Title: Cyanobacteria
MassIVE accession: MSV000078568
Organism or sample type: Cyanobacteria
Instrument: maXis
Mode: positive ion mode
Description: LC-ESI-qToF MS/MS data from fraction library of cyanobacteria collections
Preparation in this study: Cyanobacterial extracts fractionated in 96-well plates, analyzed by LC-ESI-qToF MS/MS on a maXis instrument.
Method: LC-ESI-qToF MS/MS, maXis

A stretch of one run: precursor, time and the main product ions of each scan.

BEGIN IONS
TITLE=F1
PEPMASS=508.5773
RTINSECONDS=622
508.5800 999
506.5486 170
487.8326 69
471.8107 71
469.7896 76
469.3496 81
443.8801 69
438.1621 72
424.1399 69
371.1620 76
320.6843 81
306.8969 69
294.9535 112
288.9409 71
279.1927 74
271.2713 83
226.9507 107
184.8864 69
END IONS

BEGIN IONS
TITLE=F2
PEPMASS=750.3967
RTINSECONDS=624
747.5475 87
712.5918 65
712.3771 160
711.3795 729
710.7812 55
710.3842 427
709.3753 999
695.3417 61
527.3622 56
524.4410 63
521.2234 60
357.1928 60
332.8550 63
314.1096 57
174.9272 63
158.9942 67
158.9641 97
115.8491 56
END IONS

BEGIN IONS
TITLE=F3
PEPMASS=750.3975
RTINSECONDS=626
750.3928 70
712.3779 192
711.3763 462
710.3832 558
709.3785 999
709.0374 55
693.3400 159
663.0524 58
653.3253 61
632.4578 47
495.5738 50
471.1537 55
430.9095 48
413.2698 55
402.8006 61
313.2746 49
226.9504 69
158.9677 57
END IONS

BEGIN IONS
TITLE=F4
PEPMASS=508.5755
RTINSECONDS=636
508.5785 999
506.5374 50
447.1905 47
442.8868 61
441.3122 46
432.8950 47
411.1240 66
371.3085 46
335.9711 49
321.8615 48
308.8864 47
306.8972 59
300.0066 47
270.3116 52
264.2980 51
226.9524 124
195.0890 59
158.9622 46
END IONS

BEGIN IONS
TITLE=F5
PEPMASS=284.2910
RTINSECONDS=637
284.2933 999
282.2726 27
282.2108 31
282.1707 34
282.1339 33
265.2553 44
261.8982 97
248.8125 42
247.2447 28
245.8778 53
241.8853 31
226.9579 31
215.8907 33
202.8687 34
200.8665 38
155.1357 52
END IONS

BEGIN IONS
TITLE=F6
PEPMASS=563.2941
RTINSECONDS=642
563.3004 999
560.4930 44
536.3183 53
535.3027 98
535.2844 51
534.9725 49
534.2573 63
507.2703 59
447.2187 63
435.2569 97
434.2044 61
430.9078 133
362.9247 193
294.9398 44
271.0022 49
265.2661 51
226.9500 162
158.9617 77
END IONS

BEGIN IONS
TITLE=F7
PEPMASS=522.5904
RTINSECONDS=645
522.5947 999
520.5788 101
519.5705 30
456.8390 45
452.8095 29
430.9254 35
395.2300 33
388.8497 56
362.9380 28
322.8651 50
321.8681 31
320.8637 76
308.1134 30
279.2055 27
257.2459 27
226.9526 47
184.8872 59
135.0585 32
END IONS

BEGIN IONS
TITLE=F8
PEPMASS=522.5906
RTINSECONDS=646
522.5971 999
520.5729 70
520.4534 51
456.8612 39
442.3185 55
389.8557 28
388.8542 27
386.8564 35
320.8710 109
318.8913 35
272.2400 42
271.3179 33
270.3131 67
252.8837 46
226.9522 81
185.1096 54
184.8892 51
END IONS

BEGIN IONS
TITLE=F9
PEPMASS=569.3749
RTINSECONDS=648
569.3782 999
567.6279 80
566.6240 85
503.8191 72
499.8953 72
433.4137 72
433.2438 85
430.9093 261
362.9279 436
294.9398 107
284.3517 92
234.2421 75
227.9517 95
226.9485 310
180.9893 102
171.0326 85
162.9391 75
158.9613 243
END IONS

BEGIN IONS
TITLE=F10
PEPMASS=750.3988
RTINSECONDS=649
713.3928 44
712.3816 242
711.3791 547
710.3826 644
709.3797 999
693.3557 83
END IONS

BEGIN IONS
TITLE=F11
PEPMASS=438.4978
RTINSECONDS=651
438.5020 999
436.4589 43
417.4309 65
406.2145 50
371.1638 46
346.7894 38
322.8690 42
315.1510 73
310.1676 44
214.2534 51
186.2183 38
170.9331 39
END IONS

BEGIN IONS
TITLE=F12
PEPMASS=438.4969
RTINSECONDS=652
438.5017 999
435.3412 13
433.2665 15
415.4605 17
405.2599 17
371.1608 14
368.2073 15
360.3288 21
306.9027 13
301.1799 26
271.3196 13
242.2843 15
232.8782 13
226.9463 27
189.1599 15
185.8872 31
111.1187 15
107.0836 15
END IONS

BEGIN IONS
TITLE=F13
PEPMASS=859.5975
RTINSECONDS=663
791.4873 131
719.8557 118
711.3712 112
690.7502 92
566.9109 95
442.3000 179
441.3535 136
441.2946 999
440.1557 101
438.4983 245
397.1045 99
388.8601 90
362.9238 112
320.8705 90
226.9536 373
181.1202 97
159.9596 93
156.9830 92
END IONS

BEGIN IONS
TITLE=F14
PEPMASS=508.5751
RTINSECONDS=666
508.5804 999
506.3956 92
441.3348 138
441.3017 127
439.1538 93
437.3632 77
371.1634 88
362.9296 84
339.0616 86
318.7842 75
298.9187 77
282.9940 75
256.3068 97
256.2747 93
254.2802 148
235.1263 88
219.0874 80
145.8992 90
END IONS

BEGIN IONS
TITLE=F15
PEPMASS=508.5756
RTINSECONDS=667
508.5798 999
506.5591 47
506.5091 45
505.5285 31
505.4366 29
489.8070 33
474.8246 29
468.7979 34
442.3012 46
441.2953 102
440.1518 38
366.9035 40
363.9358 31
306.8901 82
256.2997 31
227.9724 32
226.9556 54
162.9439 36
END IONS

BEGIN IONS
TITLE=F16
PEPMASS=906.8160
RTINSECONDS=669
904.5895 124
838.8467 102
770.8445 634
703.8500 110
702.8519 361
638.8699 106
634.8782 631
566.8833 194
499.9053 234
498.9062 365
494.5614 120
431.9115 137
430.9180 349
374.8871 102
362.9203 298
227.9509 120
226.9499 999
158.9626 282
END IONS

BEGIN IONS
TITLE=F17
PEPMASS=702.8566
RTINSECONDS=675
700.5929 59
699.4820 68
685.6481 55
634.8749 62
566.8895 323
498.9003 244
463.2287 55
432.9190 77
431.9164 95
430.9118 999
363.9243 65
362.9235 351
294.9348 70
241.0373 59
228.9618 57
227.9663 57
226.9513 502
158.9612 118
END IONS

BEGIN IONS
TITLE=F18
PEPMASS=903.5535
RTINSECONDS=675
838.8539 275
770.8493 133
702.8602 243
661.3082 108
634.8667 252
576.2482 140
575.2652 302
566.8937 202
494.5767 110
454.3188 117
451.3328 126
430.9124 314
362.9262 396
353.0894 110
245.8071 147
227.9440 115
226.9503 999
158.9632 291
END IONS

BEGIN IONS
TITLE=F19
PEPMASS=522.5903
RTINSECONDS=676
522.5942 999
520.5871 72
520.2959 27
519.3885 21
489.7899 25
480.5094 20
475.9562 23
388.8476 50
362.9300 36
322.8544 26
320.8581 83
253.9366 29
252.8724 22
243.9470 26
226.9485 39
184.8830 29
158.9640 20
123.9399 19
END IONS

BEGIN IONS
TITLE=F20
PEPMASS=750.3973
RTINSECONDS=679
748.5298 95
747.8352 140
739.0864 74
713.3811 63
712.4753 74
712.3852 129
711.3796 734
710.3835 481
709.8914 61
709.3801 999
695.3508 74
693.3394 89
430.8949 62
310.8342 62
239.2393 59
226.9511 122
172.1115 59
158.9615 59
END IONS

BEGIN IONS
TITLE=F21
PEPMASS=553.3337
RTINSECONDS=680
551.4861 93
550.6219 275
550.5532 79
506.6855 68
498.2796 378
497.2784 999
488.8570 54
464.4978 80
459.2492 62
442.2893 58
441.2128 110
411.1237 55
406.2310 68
352.8951 61
336.8361 58
312.3098 65
303.2384 55
226.9527 124
END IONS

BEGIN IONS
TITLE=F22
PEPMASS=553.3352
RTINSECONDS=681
553.3393 48
551.6265 46
551.5054 58
550.6303 65
515.2989 41
499.2796 66
498.2823 367
497.2790 999
442.2155 41
441.2172 129
END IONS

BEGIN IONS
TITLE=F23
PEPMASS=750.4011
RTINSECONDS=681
748.8538 95
747.8519 108
747.5977 141
747.4964 102
746.8397 186
712.3901 368
711.3849 616
710.3812 761
709.3807 999
613.0884 128
612.9504 108
610.8481 93
451.1231 97
335.2573 97
236.1500 112
228.9476 104
226.9439 266
175.9561 91
END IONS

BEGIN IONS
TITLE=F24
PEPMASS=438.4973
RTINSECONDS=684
438.5027 999
372.1655 20
371.1684 36
371.0710 19
358.7601 18
353.2209 23
315.1765 22
303.1418 21
302.1811 19
301.1801 23
300.8037 19
298.3509 18
269.3080 27
254.8833 18
243.9482 20
242.2814 20
226.9489 17
184.8899 17
END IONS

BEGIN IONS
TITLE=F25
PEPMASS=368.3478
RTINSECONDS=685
368.3501 999
366.2642 74
366.2063 60
351.2524 59
327.3365 122
326.3400 227
324.3260 75
310.3331 69
308.3239 148
301.2096 62
301.1796 98
283.3147 252
282.3149 418
258.2883 55
254.9882 84
253.8789 93
226.9608 60
162.9058 60
END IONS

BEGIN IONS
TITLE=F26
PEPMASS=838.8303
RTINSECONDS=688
793.5082 64
710.9988 71
702.8680 273
702.6750 63
634.8775 107
628.4240 63
566.8857 348
559.7392 61
430.9137 114
394.8900 71
376.3261 60
362.9275 114
323.1443 65
294.9406 99
264.2362 61
226.9512 999
158.9628 117
145.9926 83
END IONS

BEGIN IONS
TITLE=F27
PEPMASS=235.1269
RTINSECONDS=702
235.1293 999
233.1137 64
220.8970 57
212.8917 73
162.0779 65
135.0542 143
END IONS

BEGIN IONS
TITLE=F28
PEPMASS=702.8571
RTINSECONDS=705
698.6367 41
634.8717 79
632.6018 41
566.8882 92
527.2390 42
499.8960 62
498.8995 236
432.9178 95
431.9184 94
431.0060 55
430.9132 999
362.9234 311
294.9316 63
226.9493 460
159.9643 53
158.9613 120
END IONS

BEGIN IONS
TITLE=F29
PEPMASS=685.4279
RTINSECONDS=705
685.4349 999
683.5731 88
682.4626 65
650.8993 85
621.4167 60
618.5076 114
617.5127 147
615.8043 74
615.5672 89
595.5744 62
481.8538 84
481.1681 60
413.2731 67
379.9250 58
321.1650 55
226.9516 280
160.9653 73
158.9609 96
END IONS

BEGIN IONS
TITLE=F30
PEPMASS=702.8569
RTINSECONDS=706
699.9720 69
635.8730 48
634.8786 87
567.8926 93
566.8838 135
498.8984 246
432.9171 57
431.9125 80
430.9115 999
362.9253 457
347.2926 49
311.3560 42
298.9684 42
294.9378 126
227.9562 67
226.9509 600
200.9810 56
158.9620 149
END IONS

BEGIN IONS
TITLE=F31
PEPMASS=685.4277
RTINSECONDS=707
685.4304 999
683.6354 76
620.9151 89
617.5074 144
599.8694 100
589.7000 76
548.9171 102
378.1765 96
283.2600 102
244.8990 78
242.9189 74
227.9655 91
226.9865 104
226.9497 214
200.9528 74
197.1898 85
159.9613 74
158.9633 80
END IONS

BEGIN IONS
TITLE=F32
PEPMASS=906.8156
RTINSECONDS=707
904.8948 149
904.5397 164
903.5618 230
843.8310 89
841.3986 117
770.8366 247
702.8586 228
662.2931 224
634.8771 164
627.2397 92
566.8787 109
498.8986 141
430.9165 194
363.9225 94
362.9267 205
287.1625 100
226.9495 999
158.9610 264
END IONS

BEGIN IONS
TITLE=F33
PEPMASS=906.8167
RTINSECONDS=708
904.6757 114
904.5576 172
903.7217 84
837.7192 73
770.8474 370
702.8572 317
701.1170 75
634.8707 345
568.9194 76
567.8853 92
566.8810 119
498.8943 220
431.9241 90
430.9067 349
362.9257 181
228.9527 153
226.9492 999
158.9641 176
END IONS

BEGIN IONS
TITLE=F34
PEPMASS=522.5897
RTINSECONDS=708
522.5931 999
520.5815 78
520.3995 30
520.2996 31
519.5452 53
501.3393 34
489.8079 39
483.3258 30
395.3515 28
388.8509 32
386.8455 38
330.8356 33
320.8576 43
288.2801 28
270.3137 29
268.3080 28
257.0568 32
144.9789 41
END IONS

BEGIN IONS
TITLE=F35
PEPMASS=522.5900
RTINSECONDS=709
522.5952 999
521.0878 27
520.5776 92
520.5154 28
520.4795 27
488.3312 28
457.8473 33
456.8598 31
430.9138 36
390.8861 28
388.8589 40
385.1932 37
352.1516 34
336.8253 28
320.8665 61
226.9504 25
184.8900 31
148.9342 26
END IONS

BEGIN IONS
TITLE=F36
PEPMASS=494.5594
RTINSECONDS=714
470.4736 65
468.1323 69
430.9110 151
400.6563 86
381.2909 55
362.9273 341
360.2523 60
336.9732 58
325.9431 57
294.9446 105
289.0302 54
271.3258 57
242.2830 61
240.2638 54
226.9527 999
190.9037 60
175.9406 62
158.9641 203
END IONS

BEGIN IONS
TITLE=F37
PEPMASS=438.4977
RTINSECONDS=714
438.5030 999
435.7510 57
435.5309 61
435.4395 55
390.3334 55
371.2797 55
371.1723 55
364.9330 58
337.1121 69
311.9213 72
302.0006 75
253.8724 60
214.2483 55
195.0594 78
193.0824 55
158.9651 69
146.1210 61
END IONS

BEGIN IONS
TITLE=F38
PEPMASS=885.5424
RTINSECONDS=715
885.5515 999
882.8151 147
830.8345 111
827.5389 116
825.5937 113
825.5436 269
759.0772 100
747.6486 105
576.2787 102
575.2691 147
529.3787 113
430.9210 131
362.9296 156
287.1350 107
276.9570 129
226.9515 229
215.1173 129
158.9609 156
END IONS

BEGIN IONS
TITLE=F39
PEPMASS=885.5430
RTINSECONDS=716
883.7202 646
882.7059 323
882.6903 220
881.7059 228
881.6040 284
823.5699 241
771.7863 224
749.5381 250
575.3185 233
575.2535 245
566.8939 280
461.2400 215
430.9118 336
397.1620 220
362.9275 719
226.9517 999
215.0618 267
116.9988 220
END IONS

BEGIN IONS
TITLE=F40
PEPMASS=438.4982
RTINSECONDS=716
438.5044 999
436.4492 73
436.3661 73
390.1879 71
372.2544 69
371.1492 61
321.8523 74
284.2921 58
214.2424 61
201.0818 60
186.2218 74
END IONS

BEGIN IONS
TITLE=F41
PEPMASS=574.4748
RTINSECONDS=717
574.4806 999
572.5735 205
572.4060 74
540.8517 65
540.3342 84
447.8943 65
437.1519 81
371.1872 71
362.9164 106
336.9240 69
279.1971 67
256.9123 71
226.9528 185
183.1220 84
175.9563 67
158.9660 75
153.1297 64
117.0913 97
END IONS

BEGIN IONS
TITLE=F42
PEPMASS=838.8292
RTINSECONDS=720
835.5801 74
773.6125 69
771.8550 59
770.8495 110
703.8611 123
702.8633 999
635.8724 98
634.8715 216
567.8951 105
566.8890 797
498.8976 186
430.9147 294
362.9221 150
294.9360 78
255.1687 70
227.9590 89
226.9496 848
158.9624 193
END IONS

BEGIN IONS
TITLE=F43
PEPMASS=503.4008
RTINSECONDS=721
503.4042 999
501.8356 52
501.5126 80
501.3670 83
501.3298 104
500.5147 98
439.1575 57
434.9632 41
425.2629 44
389.8433 47
320.8405 52
292.1599 44
266.0770 46
226.9477 49
184.8888 94
158.9615 49
END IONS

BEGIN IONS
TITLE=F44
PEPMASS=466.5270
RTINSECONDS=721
466.5333 999
464.7890 64
464.5185 49
403.9832 75
362.9198 57
267.0226 86
243.2921 101
227.9448 77
226.9842 68
226.9463 143
216.9237 80
158.9646 99
END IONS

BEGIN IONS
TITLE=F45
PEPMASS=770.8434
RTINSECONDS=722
702.8706 74
634.8701 77
567.9041 65
566.8835 164
539.6096 104
519.2310 107
499.8968 65
498.8966 494
498.6934 70
430.9120 269
362.9245 169
287.1234 78
263.1763 64
263.1202 84
242.9231 77
226.9510 999
160.9706 75
158.9636 215
END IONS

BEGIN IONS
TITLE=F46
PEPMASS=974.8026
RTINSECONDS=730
972.7292 145
838.8387 296
771.8720 139
770.8456 178
736.8903 101
703.8694 130
702.8528 376
634.8624 147
625.4633 94
498.8936 130
465.4758 92
430.9108 204
422.8978 94
362.9268 455
294.9285 136
279.1855 103
226.9505 999
158.9613 151
END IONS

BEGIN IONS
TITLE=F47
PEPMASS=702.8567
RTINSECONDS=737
702.8469 56
700.6102 54
699.5991 45
699.5197 56
634.8782 131
566.8867 317
499.8951 64
498.8992 312
437.1825 40
431.9164 109
430.9135 999
363.9276 51
362.9236 382
323.8815 46
295.9415 44
294.9363 118
226.9502 857
158.9630 289
END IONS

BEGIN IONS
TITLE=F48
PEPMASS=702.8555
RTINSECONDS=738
702.8466 43
700.4876 48
699.5826 44
634.8677 89
569.3635 53
568.8881 50
566.8851 260
500.9034 63
498.8997 250
432.9153 50
431.9161 144
430.9104 999
363.9282 48
362.9232 337
294.9331 75
227.9535 67
226.9499 628
158.9642 178
END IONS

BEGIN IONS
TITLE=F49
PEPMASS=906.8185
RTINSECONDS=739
903.5487 110
838.7913 110
825.6895 92
770.8364 286
702.8641 252
635.8721 85
634.8771 267
566.8864 250
498.8940 232
461.2337 89
431.9251 90
430.9132 140
422.8755 100
403.1829 87
363.9202 97
362.9250 232
228.9583 102
226.9502 999
END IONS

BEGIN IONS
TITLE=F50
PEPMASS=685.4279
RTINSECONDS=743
685.4362 999
683.5159 6
682.4321 6
669.6754 6
664.8846 6
634.8919 6
619.5264 11
615.4500 6
498.8982 9
430.9053 11
362.9242 9
336.9278 6
331.1873 6
243.9423 6
242.9185 6
226.9507 27
158.9711 12
111.0876 6
END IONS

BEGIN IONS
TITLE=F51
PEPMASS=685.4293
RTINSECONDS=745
685.4368 999
226.9510 6
END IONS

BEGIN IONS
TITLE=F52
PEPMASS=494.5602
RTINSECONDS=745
494.5646 999
492.4195 23
463.7733 25
411.2249 27
396.1650 26
383.6789 36
383.1995 25
379.9182 26
362.9294 43
269.2980 21
268.2962 36
242.8673 22
226.9504 60
223.1120 32
208.8827 23
158.9899 24
158.9642 44
90.9688 23
END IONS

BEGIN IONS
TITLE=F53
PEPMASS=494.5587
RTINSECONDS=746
494.5651 999
492.5573 35
448.9730 40
446.1518 37
420.8781 35
381.2889 27
362.9399 32
294.9451 66
267.9738 32
253.2684 38
243.9450 32
242.2931 89
226.9500 199
218.9075 29
158.9639 66
109.1099 45
END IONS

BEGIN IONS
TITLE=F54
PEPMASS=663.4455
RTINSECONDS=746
663.4523 593
661.6116 115
661.4483 224
660.3955 101
628.4301 126
552.3174 193
551.3229 295
496.2687 155
495.2646 999
440.2079 230
439.2047 383
430.9120 205
384.1394 134
383.1400 151
362.9266 256
362.8583 103
226.9488 243
158.9663 308
END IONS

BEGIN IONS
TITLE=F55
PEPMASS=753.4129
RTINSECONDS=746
753.4169 169
713.3783 63
710.3708 59
709.3829 176
688.0906 67
687.4456 85
686.4348 663
685.4353 999
621.4393 62
620.5416 60
551.3195 60
498.8983 79
362.9271 75
328.2238 62
298.9183 79
294.9399 71
234.1534 58
226.9524 89
END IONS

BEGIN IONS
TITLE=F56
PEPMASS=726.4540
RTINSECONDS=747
687.4405 137
686.4388 428
685.4362 999
END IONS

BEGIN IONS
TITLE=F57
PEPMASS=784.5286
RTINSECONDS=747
781.5233 78
687.4481 78
686.4376 309
685.4357 693
651.8635 72
650.8348 72
515.8959 99
453.2892 74
430.9148 99
362.9252 92
226.9496 213
217.0826 71
130.1559 80
124.0854 645
123.0923 472
122.0955 999
118.1219 358
100.0901 78
END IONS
